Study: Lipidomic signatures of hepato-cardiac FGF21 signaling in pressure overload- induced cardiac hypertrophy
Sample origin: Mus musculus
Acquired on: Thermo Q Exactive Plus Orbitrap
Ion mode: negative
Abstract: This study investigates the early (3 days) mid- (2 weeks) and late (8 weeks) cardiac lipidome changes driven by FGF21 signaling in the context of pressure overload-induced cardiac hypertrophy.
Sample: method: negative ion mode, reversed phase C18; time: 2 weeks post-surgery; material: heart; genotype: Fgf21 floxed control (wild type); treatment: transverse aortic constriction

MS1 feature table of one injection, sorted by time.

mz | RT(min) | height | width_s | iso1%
466.331 | 2.31 | 8.0e4 | 9 | 32
219.832 | 2.34 | 1.0e5 | 48 | -
417.876 | 2.51 | 8.2e4 | 47 | -
234.820 | 2.55 | 1.0e5 | 46 | -
300.785 | 2.55 | 8.8e4 | 47 | -
598.401 | 2.61 | 6.7e4 | 9 | -
287.904 | 2.66 | 1.4e5 | 44 | -
215.845 | 2.67 | 2.1e5 | 49 | -
212.997 | 2.84 | 7.1e4 | 10 | -
498.139 | 2.85 | 9.4e4 | 5 | -
384.162 | 2.86 | 2.5e5 | 6 | -
400.156 | 2.86 | 6.9e4 | 5 | -
230.988 | 2.86 | 6.5e4 | 4 | -
245.004 | 2.90 | 7.4e4 | 22 | -
451.039 | 2.90 | 7.3e4 | 17 | -
230.988 | 2.90 | 7.2e4 | 6 | -
355.020 | 2.91 | 1.4e5 | 16 | -
273.017 | 2.91 | 1.2e5 | 14 | -
323.014 | 2.91 | 1.2e5 | 17 | -
351.009 | 2.91 | 1.1e5 | 19 | -
212.997 | 2.91 | 9.3e4 | 7 | -
353.005 | 2.91 | 7.1e4 | 17 | -
291.008 | 2.92 | 1.3e5 | 15 | -
387.027 | 2.92 | 9.8e4 | 15 | -
305.023 | 2.92 | 7.8e4 | 15 | -
186.998 | 2.92 | 7.7e4 | 15 | -
260.899 | 2.93 | 2.7e5 | 9 | -
199.864 | 2.93 | 1.9e5 | 8 | -
202.858 | 2.93 | 1.1e5 | 10 | -
593.043 | 2.93 | 6.9e4 | 14 | -
569.024 | 2.93 | 6.9e4 | 15 | -
514.224 | 2.95 | 2.2e5 | 8 | 40
220.887 | 2.95 | 1.6e5 | 5 | -
528.187 | 2.95 | 1.0e5 | 8 | -
469.030 | 2.95 | 9.8e4 | 11 | -
203.857 | 2.95 | 8.8e4 | 11 | -
197.002 | 2.95 | 8.7e4 | 15 | -
447.028 | 2.95 | 8.3e4 | 15 | -
415.022 | 2.95 | 7.9e4 | 16 | -
565.714 | 2.95 | 7.3e4 | 13 | -
365.025 | 2.95 | 7.2e4 | 13 | -
222.884 | 2.95 | 7.2e4 | 10 | -
343.853 | 2.96 | 1.6e5 | 8 | -
340.860 | 2.96 | 1.5e5 | 7 | -
490.786 | 2.96 | 1.4e5 | 13 | -
473.283 | 2.96 | 9.0e4 | 8 | -
757.086 | 2.96 | 7.8e4 | 5 | -
543.046 | 2.96 | 7.3e4 | 15 | -
313.863 | 2.96 | 7.0e4 | 10 | -
483.009 | 2.96 | 6.7e4 | 17 | -
503.192 | 2.96 | 6.6e4 | 4 | -
455.232 | 2.97 | 3.3e5 | 5 | 21
780.522 | 2.97 | 2.1e5 | 5 | 45
843.490 | 2.97 | 1.8e5 | 5 | 49
332.827 | 2.97 | 1.7e5 | 7 | -
722.600 | 2.97 | 1.6e5 | 6 | -
841.490 | 2.97 | 1.4e5 | 5 | -
314.861 | 2.97 | 1.4e5 | 7 | -
297.153 | 2.97 | 1.4e5 | 5 | -
531.187 | 2.97 | 1.2e5 | 7 | -
840.491 | 2.97 | 1.2e5 | 5 | -
529.185 | 2.97 | 1.2e5 | 7 | -
440.224 | 2.97 | 8.6e4 | 8 | -
419.033 | 2.97 | 8.6e4 | 14 | -
340.941 | 2.97 | 8.2e4 | 8 | -
298.866 | 2.97 | 8.1e4 | 7 | -
529.031 | 2.97 | 7.3e4 | 15 | -
519.186 | 2.97 | 7.2e4 | 5 | -
289.012 | 2.97 | 6.9e4 | 12 | -
339.200 | 2.99 | 2.5e5 | 7 | 20
403.307 | 2.99 | 1.8e5 | 7 | -
842.492 | 2.99 | 1.3e5 | 4 | -
837.491 | 2.99 | 1.0e5 | 5 | -
337.030 | 2.99 | 9.0e4 | 14 | -
435.028 | 2.99 | 8.0e4 | 15 | -
383.190 | 2.99 | 7.9e4 | 5 | -
331.829 | 2.99 | 7.5e4 | 9 | -
645.130 | 2.99 | 7.3e4 | 5 | -
265.148 | 2.99 | 7.3e4 | 6 | -
825.074 | 2.99 | 7.0e4 | 7 | 71
511.040 | 2.99 | 6.8e4 | 16 | -
530.188 | 2.99 | 6.7e4 | 7 | -
161.912 | 3.00 | 2.5e5 | 8 | -
491.784 | 3.00 | 1.2e5 | 9 | -
489.789 | 3.00 | 1.0e5 | 13 | -
369.000 | 3.00 | 8.2e4 | 13 | -
170.832 | 3.00 | 7.1e4 | 8 | -
421.012 | 3.00 | 6.9e4 | 16 | -
595.022 | 3.00 | 6.7e4 | 15 | -
297.163 | 3.01 | 9.6e4 | 9 | -
230.988 | 3.01 | 7.8e4 | 12 | -
192.855 | 3.01 | 7.3e4 | 111 | -
533.042 | 3.01 | 7.1e4 | 14 | -
301.012 | 3.01 | 6.9e4 | 14 | -
202.862 | 3.02 | 1.5e5 | 9 | -
190.858 | 3.02 | 1.0e5 | 108 | -
293.176 | 3.02 | 9.3e4 | 10 | -
625.050 | 3.02 | 8.1e4 | 10 | -
519.027 | 3.02 | 7.7e4 | 18 | -
349.014 | 3.02 | 6.9e4 | 13 | -
397.031 | 3.02 | 6.6e4 | 19 | -
217.878 | 3.03 | 1.2e5 | 109 | -
333.019 | 3.03 | 1.0e5 | 15 | -
308.998 | 3.03 | 1.0e5 | 15 | -
212.997 | 3.03 | 1.0e5 | 4 | -
455.014 | 3.03 | 8.9e4 | 17 | -
405.017 | 3.03 | 8.9e4 | 17 | -
429.037 | 3.03 | 8.6e4 | 11 | -
437.023 | 3.03 | 8.4e4 | 13 | -
515.015 | 3.03 | 8.1e4 | 14 | -
465.018 | 3.03 | 8.0e4 | 18 | -
497.025 | 3.03 | 7.6e4 | 17 | -
451.003 | 3.03 | 7.2e4 | 15 | -
501.036 | 3.03 | 7.1e4 | 14 | -
583.040 | 3.03 | 7.1e4 | 14 | -
513.019 | 3.03 | 6.9e4 | 7 | -
579.028 | 3.03 | 6.9e4 | 14 | -
551.034 | 3.03 | 6.6e4 | 15 | -
283.001 | 3.04 | 1.4e5 | 19 | -
341.004 | 3.04 | 1.1e5 | 14 | -
433.012 | 3.04 | 8.4e4 | 15 | -
383.015 | 3.04 | 8.0e4 | 18 | -
276.992 | 3.04 | 7.0e4 | 5 | -
561.037 | 3.04 | 6.8e4 | 15 | -
479.034 | 3.04 | 6.8e4 | 17 | -
736.520 | 3.12 | 1.2e5 | 6 | 44
492.347 | 3.16 | 1.6e5 | 7 | -
839.488 | 3.26 | 1.6e5 | 6 | 50
866.557 | 3.28 | 9.0e4 | 6 | 67
494.362 | 3.28 | 8.3e4 | 6 | 27
864.541 | 3.32 | 7.5e4 | 6 | -
815.488 | 3.34 | 1.3e5 | 7 | 52
511.277 | 3.35 | 1.1e5 | 5 | -
425.307 | 3.43 | 6.6e4 | 5 | -
173.925 | 3.44 | 7.7e4 | 44 | -
256.955 | 3.45 | 8.7e4 | 43 | -
300.785 | 3.47 | 8.2e4 | 85 | -
791.488 | 3.52 | 1.6e5 | 6 | 57
882.552 | 3.52 | 1.1e5 | 25 | 57
650.441 | 3.59 | 1.2e5 | 7 | 45
767.488 | 3.62 | 1.9e5 | 6 | 57
794.499 | 3.67 | 7.0e4 | 10 | 40
841.504 | 3.74 | 3.3e5 | 5 | 57
220.887 | 3.74 | 1.4e5 | 6 | -
222.884 | 3.74 | 8.6e4 | 5 | -
879.504 | 3.75 | 8.7e4 | 6 | 55
415.212 | 3.78 | 9.0e4 | 6 | -
867.520 | 3.79 | 3.1e5 | 6 | 58
245.004 | 3.79 | 6.8e4 | 8 | -
386.209 | 3.80 | 3.2e5 | 5 | -
456.833 | 3.80 | 8.7e4 | 11 | -
526.170 | 3.82 | 1.5e5 | 6 | -
337.030 | 3.82 | 8.6e4 | 10 | -
415.022 | 3.82 | 8.0e4 | 15 | -
305.023 | 3.82 | 8.0e4 | 9 | -
447.028 | 3.82 | 7.6e4 | 17 | -
403.021 | 3.82 | 7.2e4 | 9 | -
412.193 | 3.83 | 2.6e5 | 6 | 19
511.277 | 3.83 | 1.4e5 | 5 | -
355.020 | 3.83 | 1.3e5 | 15 | -
433.012 | 3.83 | 1.1e5 | 11 | -
465.018 | 3.83 | 8.9e4 | 13 | -
243.953 | 3.84 | 1.2e5 | 40 | -
405.017 | 3.84 | 8.5e4 | 14 | -
481.013 | 3.84 | 6.9e4 | 8 | -
341.885 | 3.84 | 6.9e4 | 21 | -
323.014 | 3.85 | 1.1e5 | 13 | -
242.906 | 3.85 | 8.4e4 | 84 | -
547.022 | 3.85 | 8.1e4 | 8 | -
212.997 | 3.85 | 7.7e4 | 32 | -
230.988 | 3.85 | 6.6e4 | 13 | -
855.504 | 3.86 | 1.3e5 | 6 | 55
245.004 | 3.86 | 7.8e4 | 17 | -
409.206 | 3.88 | 1.2e5 | 5 | -
806.536 | 3.89 | 8.6e4 | 5 | 64
764.551 | 3.91 | 6.9e4 | 5 | 48
870.531 | 3.92 | 1.3e5 | 9 | 65
256.955 | 4.00 | 7.3e4 | 54 | -
417.876 | 4.05 | 8.1e4 | 54 | -
638.441 | 4.05 | 7.7e4 | 9 | -
793.504 | 4.07 | 3.4e5 | 7 | 47
867.520 | 4.10 | 1.6e5 | 7 | 59
299.777 | 4.10 | 7.0e4 | 47 | -
843.519 | 4.11 | 8.8e4 | 8 | 58
854.499 | 4.12 | 2.7e5 | 9 | 64
782.478 | 4.14 | 1.6e5 | 7 | 53
819.520 | 4.15 | 1.8e5 | 7 | 61
767.488 | 4.15 | 7.8e4 | 8 | 53
905.520 | 4.16 | 1.0e5 | 6 | 50
866.557 | 4.16 | 9.5e4 | 18 | -
880.515 | 4.22 | 2.7e5 | 9 | -
764.467 | 4.22 | 2.0e5 | 8 | 57
277.875 | 4.26 | 1.1e5 | 61 | -
778.504 | 4.26 | 7.8e4 | 19 | -
245.004 | 4.34 | 7.4e4 | 23 | -
230.988 | 4.37 | 6.7e4 | 6 | -
830.499 | 4.38 | 2.5e5 | 11 | -
855.504 | 4.40 | 2.1e5 | 7 | 54
831.503 | 4.41 | 1.6e5 | 15 | 31
910.583 | 4.41 | 6.8e4 | 14 | 68
869.535 | 4.42 | 6.6e4 | 7 | 68
230.988 | 4.44 | 7.1e4 | 8 | -
817.504 | 4.46 | 1.2e5 | 8 | 51
229.861 | 4.47 | 1.3e5 | 70 | -
821.591 | 4.47 | 1.1e5 | 6 | 37
227.907 | 4.47 | 7.4e4 | 34 | -
200.851 | 4.48 | 1.8e5 | 100 | -
197.856 | 4.48 | 9.2e4 | 100 | -
690.451 | 4.48 | 7.2e4 | 6 | -
212.997 | 4.48 | 7.0e4 | 19 | -
795.520 | 4.49 | 1.1e5 | 6 | -
804.520 | 4.49 | 7.1e4 | 26 | 46
401.881 | 4.50 | 3.6e5 | 57 | -
216.845 | 4.50 | 9.7e4 | 69 | -
1021.476 | 4.52 | 9.9e4 | 9 | -
230.988 | 4.52 | 7.2e4 | 6 | -
772.515 | 4.53 | 1.1e5 | 10 | 44
717.472 | 4.54 | 9.5e4 | 8 | 45
758.478 | 4.54 | 8.7e4 | 10 | -
283.782 | 4.55 | 1.1e5 | 20 | -
882.551 | 4.55 | 9.1e4 | 6 | 65
226.909 | 4.59 | 7.1e4 | 47 | -
806.499 | 4.60 | 8.8e4 | 17 | 53
212.997 | 4.62 | 7.7e4 | 10 | -
761.546 | 4.64 | 1.4e5 | 7 | 49
219.832 | 4.65 | 1.8e5 | 53 | -
846.526 | 4.65 | 1.3e5 | 13 | 39
243.899 | 4.67 | 1.1e5 | 105 | -
287.904 | 4.68 | 2.1e5 | 72 | -
244.897 | 4.68 | 1.1e5 | 109 | -
402.881 | 4.69 | 1.3e5 | 41 | -
322.798 | 4.69 | 7.6e4 | 63 | -
446.804 | 4.69 | 7.1e4 | 105 | -
215.845 | 4.71 | 3.4e5 | 80 | -
298.996 | 4.71 | 8.8e4 | 33 | -
245.004 | 4.71 | 7.8e4 | 15 | -
183.916 | 4.72 | 6.7e4 | 43 | -
377.005 | 4.73 | 6.7e4 | 21 | -
359.846 | 4.74 | 1.6e5 | 24 | -
212.910 | 4.75 | 3.4e5 | 133 | -
933.423 | 4.75 | 2.3e5 | 7 | 50
241.010 | 4.75 | 1.6e5 | 41 | -
860.546 | 4.75 | 1.5e5 | 7 | 53
349.817 | 4.75 | 1.1e5 | 61 | -
1071.491 | 4.75 | 9.7e4 | 8 | 65
230.988 | 4.75 | 8.5e4 | 6 | -
212.997 | 4.75 | 8.5e4 | 3 | -
320.998 | 4.75 | 7.5e4 | 55 | -
832.551 | 4.75 | 6.8e4 | 14 | -
938.593 | 4.76 | 1.9e5 | 7 | 63
332.827 | 4.76 | 1.8e5 | 30 | -
743.488 | 4.76 | 1.7e5 | 12 | -
932.425 | 4.76 | 1.1e5 | 8 | -
852.481 | 4.76 | 7.6e4 | 6 | -
243.914 | 4.76 | 7.0e4 | 50 | -
334.824 | 4.76 | 6.8e4 | 33 | -
483.045 | 4.77 | 7.5e4 | 64 | -
301.956 | 4.79 | 1.5e5 | 34 | -
433.012 | 4.79 | 1.0e5 | 10 | -
245.004 | 4.79 | 8.5e4 | 8 | -
884.419 | 4.79 | 8.1e4 | 8 | -
471.009 | 4.80 | 6.6e4 | 19 | -
463.003 | 4.80 | 6.6e4 | 24 | -
321.018 | 4.81 | 7.9e4 | 10 | -
898.562 | 4.83 | 3.1e5 | 8 | 63
409.312 | 4.84 | 1.8e5 | 6 | 32
358.848 | 4.84 | 9.1e4 | 46 | -
449.024 | 4.84 | 8.0e4 | 39 | -
734.478 | 4.84 | 7.7e4 | 7 | -
894.567 | 4.84 | 7.3e4 | 8 | -
367.004 | 4.85 | 7.5e4 | 42 | -
247.000 | 4.86 | 1.3e5 | 45 | -
230.988 | 4.86 | 8.9e4 | 7 | -
834.531 | 4.88 | 2.6e5 | 7 | 50
874.562 | 4.88 | 2.5e5 | 9 | 50
745.505 | 4.88 | 7.2e4 | 7 | -
984.443 | 4.88 | 7.1e4 | 7 | -
795.519 | 4.89 | 1.5e5 | 7 | 44
971.460 | 4.89 | 1.2e5 | 6 | 45
970.461 | 4.89 | 6.8e4 | 7 | -
806.536 | 4.91 | 7.3e4 | 33 | -
744.492 | 4.92 | 8.2e4 | 23 | -
245.004 | 4.95 | 8.1e4 | 9 | -
365.005 | 4.95 | 7.0e4 | 30 | -
212.997 | 4.96 | 1.0e5 | 3 | -
331.829 | 4.96 | 7.2e4 | 31 | -
972.478 | 4.98 | 8.7e4 | 7 | -
722.499 | 4.98 | 7.7e4 | 7 | -
821.535 | 4.98 | 7.0e4 | 13 | -
856.551 | 4.99 | 1.9e5 | 7 | 56
343.853 | 4.99 | 1.1e5 | 39 | -
938.523 | 4.99 | 1.0e5 | 7 | 45
183.855 | 4.99 | 7.7e4 | 49 | -
973.476 | 5.00 | 1.5e5 | 9 | 77
212.997 | 5.00 | 8.6e4 | 3 | -
473.005 | 5.00 | 7.6e4 | 26 | -
341.858 | 5.01 | 2.8e5 | 34 | -
209.004 | 5.01 | 1.4e5 | 61 | -
176.997 | 5.01 | 1.1e5 | 46 | -
764.524 | 5.01 | 1.1e5 | 10 | -
785.524 | 5.01 | 1.0e5 | 5 | 59
385.011 | 5.01 | 7.3e4 | 57 | -
589.032 | 5.03 | 6.8e4 | 20 | -
772.495 | 5.04 | 1.5e5 | 7 | 58
207.004 | 5.04 | 6.6e4 | 42 | -
485.025 | 5.05 | 7.0e4 | 112 | -
804.498 | 5.06 | 1.7e5 | 8 | 62
268.986 | 5.06 | 8.4e4 | 62 | -
255.006 | 5.06 | 6.8e4 | 43 | -
914.593 | 5.06 | 6.7e4 | 5 | -
749.546 | 5.07 | 2.0e5 | 7 | 51
503.015 | 5.07 | 7.3e4 | 36 | -
820.515 | 5.07 | 7.3e4 | 7 | -
1047.491 | 5.07 | 7.0e4 | 6 | -
418.996 | 5.07 | 6.9e4 | 35 | -
212.997 | 5.09 | 1.1e5 | 13 | -
858.566 | 5.11 | 1.4e5 | 14 | -
339.009 | 5.11 | 1.3e5 | 63 | -
245.004 | 5.11 | 1.0e5 | 7 | -
778.504 | 5.11 | 9.1e4 | 7 | -
415.002 | 5.11 | 7.1e4 | 25 | -
497.025 | 5.12 | 1.1e5 | 100 | -
314.861 | 5.12 | 9.6e4 | 17 | -
223.019 | 5.12 | 8.4e4 | 28 | -
788.525 | 5.13 | 8.3e4 | 16 | -
435.008 | 5.13 | 7.7e4 | 41 | -
305.003 | 5.13 | 7.6e4 | 21 | -
625.050 | 5.13 | 7.3e4 | 39 | -
599.035 | 5.13 | 6.5e4 | 39 | -
806.498 | 5.14 | 2.5e5 | 12 | 69
859.570 | 5.14 | 9.2e4 | 10 | -
222.884 | 5.14 | 7.7e4 | 12 | -
997.476 | 5.16 | 1.9e5 | 12 | 50
291.007 | 5.16 | 1.7e5 | 61 | -
731.488 | 5.17 | 1.0e5 | 8 | 47
300.992 | 5.17 | 9.8e4 | 119 | -
962.523 | 5.17 | 8.5e4 | 11 | 65
746.478 | 5.17 | 7.8e4 | 6 | -
996.477 | 5.18 | 1.1e5 | 10 | -
253.010 | 5.18 | 6.8e4 | 37 | -
786.509 | 5.19 | 1.6e5 | 8 | 50
277.011 | 5.19 | 7.0e4 | 37 | -
908.583 | 5.21 | 3.2e5 | 7 | 61
960.443 | 5.21 | 9.6e4 | 6 | 48
245.004 | 5.21 | 9.4e4 | 7 | -
481.030 | 5.22 | 7.1e4 | 41 | -
748.514 | 5.23 | 1.0e5 | 10 | -
243.953 | 5.23 | 7.9e4 | 10 | -
192.988 | 5.26 | 1.1e5 | 42 | -
289.012 | 5.26 | 9.9e4 | 90 | -
335.014 | 5.26 | 8.7e4 | 66 | -
307.002 | 5.26 | 8.5e4 | 101 | -
301.012 | 5.26 | 8.3e4 | 47 | -
183.006 | 5.26 | 7.8e4 | 123 | -
269.005 | 5.26 | 7.6e4 | 48 | -
525.019 | 5.26 | 7.0e4 | 14 | -
273.017 | 5.27 | 1.5e5 | 60 | -
340.860 | 5.27 | 1.3e5 | 4 | -
152.996 | 5.27 | 1.3e5 | 104 | -
212.997 | 5.27 | 1.3e5 | 3 | -
387.027 | 5.27 | 1.2e5 | 61 | -
295.001 | 5.27 | 8.3e4 | 43 | -
287.013 | 5.27 | 8.0e4 | 80 | -
433.048 | 5.27 | 7.3e4 | 25 | -
279.007 | 5.27 | 7.2e4 | 67 | -
1022.492 | 5.28 | 2.7e5 | 18 | -
943.552 | 5.28 | 1.0e5 | 18 | -
812.546 | 5.28 | 9.5e4 | 8 | -
563.033 | 5.28 | 7.0e4 | 27 | -
796.514 | 5.29 | 1.1e5 | 7 | -
356.999 | 5.29 | 9.6e4 | 41 | -
559.021 | 5.29 | 9.6e4 | 41 | -
230.988 | 5.29 | 9.3e4 | 14 | -
245.004 | 5.29 | 8.4e4 | 11 | -
641.045 | 5.29 | 7.3e4 | 41 | -
173.925 | 5.30 | 1.6e5 | 9 | -
1025.494 | 5.30 | 1.2e5 | 16 | -
212.997 | 5.30 | 1.1e5 | 5 | -
565.049 | 5.30 | 8.4e4 | 65 | -
204.989 | 5.30 | 8.3e4 | 68 | -
171.006 | 5.30 | 6.7e4 | 79 | -
349.030 | 5.30 | 6.7e4 | 13 | -
377.025 | 5.30 | 6.6e4 | 10 | -
162.892 | 5.32 | 2.1e5 | 14 | -
201.940 | 5.32 | 1.0e5 | 33 | -
501.036 | 5.32 | 9.0e4 | 56 | -
182.986 | 5.32 | 8.7e4 | 30 | -
639.029 | 5.32 | 8.2e4 | 15 | -
573.037 | 5.32 | 7.2e4 | 18 | -
988.538 | 5.33 | 3.2e5 | 12 | -
222.999 | 5.33 | 1.3e5 | 80 | -
487.021 | 5.33 | 1.1e5 | 35 | -
164.894 | 5.33 | 9.0e4 | 7 | -
281.006 | 5.33 | 8.6e4 | 85 | -
158.892 | 5.33 | 8.6e4 | 18 | -
990.543 | 5.33 | 8.3e4 | 14 | -
613.030 | 5.33 | 7.0e4 | 12 | -
653.045 | 5.33 | 6.6e4 | 46 | -
864.532 | 5.34 | 2.1e5 | 12 | 63
349.013 | 5.34 | 1.3e5 | 9 | -
